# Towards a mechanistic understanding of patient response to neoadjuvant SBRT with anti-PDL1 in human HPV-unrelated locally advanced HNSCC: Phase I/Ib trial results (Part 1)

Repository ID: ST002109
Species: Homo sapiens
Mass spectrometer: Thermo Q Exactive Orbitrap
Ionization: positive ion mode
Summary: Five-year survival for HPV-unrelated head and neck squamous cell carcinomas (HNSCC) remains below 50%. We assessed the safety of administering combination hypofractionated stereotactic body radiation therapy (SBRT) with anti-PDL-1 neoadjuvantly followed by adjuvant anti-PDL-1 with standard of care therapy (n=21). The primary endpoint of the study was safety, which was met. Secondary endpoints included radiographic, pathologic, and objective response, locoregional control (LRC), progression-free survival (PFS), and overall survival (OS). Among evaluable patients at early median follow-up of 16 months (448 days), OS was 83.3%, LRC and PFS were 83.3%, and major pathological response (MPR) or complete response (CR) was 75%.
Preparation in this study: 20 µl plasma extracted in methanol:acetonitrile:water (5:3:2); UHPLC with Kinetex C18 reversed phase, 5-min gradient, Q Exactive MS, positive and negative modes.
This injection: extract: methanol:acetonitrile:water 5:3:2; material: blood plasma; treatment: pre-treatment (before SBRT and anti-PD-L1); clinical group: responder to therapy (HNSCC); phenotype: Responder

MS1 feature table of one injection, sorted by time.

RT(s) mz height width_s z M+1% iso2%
276 90.948 2.2e4 4 - - -
276 253.216 2.1e4 4 - - -
277 71.030 2.3e4 2 - - -
277 92.523 2.1e4 3 - - -
277 127.058 2.0e4 3 - - -
278 159.962 2.1e4 3 - - -
278 120.066 1.9e4 6 - - -
278 269.247 1.9e4 3 - - -
279 68.994 3.3e4 5 - - -
279 76.076 2.4e4 6 - - -
279 186.112 2.0e4 3 - - -
279 359.028 2.2e4 5 - - -
280 111.541 3.1e4 10 - - -
280 153.055 2.1e4 2 - - -
280 163.965 2.8e4 7 - - -
280 150.077 2.5e4 3 - - -
280 174.112 2.4e4 13 - - -
280 175.087 1.9e4 2 - - -
281 99.014 6.8e4 7 - - -
281 90.948 2.9e4 18 - - -
282 612.184 2.9e4 3 - - -
282 177.087 2.4e4 7 - - -
282 182.058 2.3e4 9 - - -
282 197.117 2.3e4 5 - - -
282 137.132 2.2e4 2 - - -
282 180.087 2.0e4 6 - - -
283 129.055 1.3e5 4 - - -
283 253.216 2.3e4 7 - - -
283 141.102 2.3e4 2 - - -
283 199.133 2.5e4 19 - - -
283 211.169 2.4e4 10 - - -
283 374.097 2.3e4 6 - - -
283 429.088 2.3e4 6 - - -
283 213.148 2.2e4 9 - - -
284 81.034 1.9e4 4 - - -
284 76.077 2.2e4 4 - - -
285 168.123 2.6e4 12 - - -
285 142.962 2.5e4 4 - - -
285 175.087 1.9e4 3 - - -
286 75.101 2.5e4 10 - - -
287 129.055 1.4e5 7 - - -
287 237.221 3.0e4 14 - - -
287 521.118 2.9e4 12 - - -
287 332.206 2.6e4 3 - - -
287 219.966 2.6e4 13 - - -
287 482.154 2.5e4 15 - - -
287 125.043 2.4e4 5 - - -
287 146.980 2.3e4 3 - - -
287 337.074 2.2e4 4 - - -
287 411.093 2.2e4 3 - - -
287 129.074 2.2e4 5 - - -
287 301.141 2.7e4 3 - - -
287 658.224 2.7e4 7 - - -
287 147.029 2.6e4 18 - - -
287 159.065 2.6e4 10 - - -
287 359.028 2.5e4 4 - - -
287 156.984 2.3e4 7 - - -
287 269.247 2.2e4 4 - - -
287 168.055 2.1e4 3 - - -
288 153.055 2.5e4 17 - - -
288 172.206 2.3e4 11 - - -
289 141.102 2.4e4 9 - - -
289 99.014 5.0e4 15 - - -
289 143.081 2.6e4 3 - - -
289 133.050 2.3e4 7 - - -
289 70.041 2.2e4 9 - - -
290 127.058 2.3e4 3 - - -
290 184.961 2.3e4 6 - - -
290 225.185 2.2e4 12 - - -
291 374.098 2.7e4 12 - - -
291 71.030 2.7e4 12 - - -
291 612.184 2.7e4 9 - - -
291 174.112 2.6e4 8 - - -
291 129.091 2.5e4 15 - - -
291 118.034 2.4e4 8 - - -
291 214.122 2.1e4 8 - - -
291 538.165 3.3e4 21 - - -
291 190.979 3.3e4 5 - - -
291 224.128 2.9e4 2 - - -
291 150.055 2.6e4 10 - - -
291 149.953 2.5e4 3 - - -
291 213.148 2.5e4 5 - - -
291 227.164 2.2e4 4 - - -
291 119.086 2.2e4 5 - - -
292 357.066 2.5e4 6 - - -
292 177.087 2.3e4 3 - - -
292 172.170 1.9e4 4 - - -
292 163.112 2.2e4 5 - - -
293 193.122 2.1e4 13 - - -
293 156.984 2.4e4 3 - - -
293 159.065 2.2e4 2 - - -
294 120.066 2.2e4 9 - - -
295 76.077 2.3e4 3 - - -
295 137.132 2.4e4 12 - - -
295 150.055 2.1e4 2 - - -
295 175.024 1.9e4 2 - - -
296 174.991 2.5e4 10 - - -
296 92.523 2.0e4 3 - - -
296 107.951 2.2e4 3 - - -
298 658.224 2.3e4 3 - - -
298 147.029 2.3e4 3 - - -
298 168.055 2.0e4 4 - - -
299 129.055 1.3e5 3 - - -
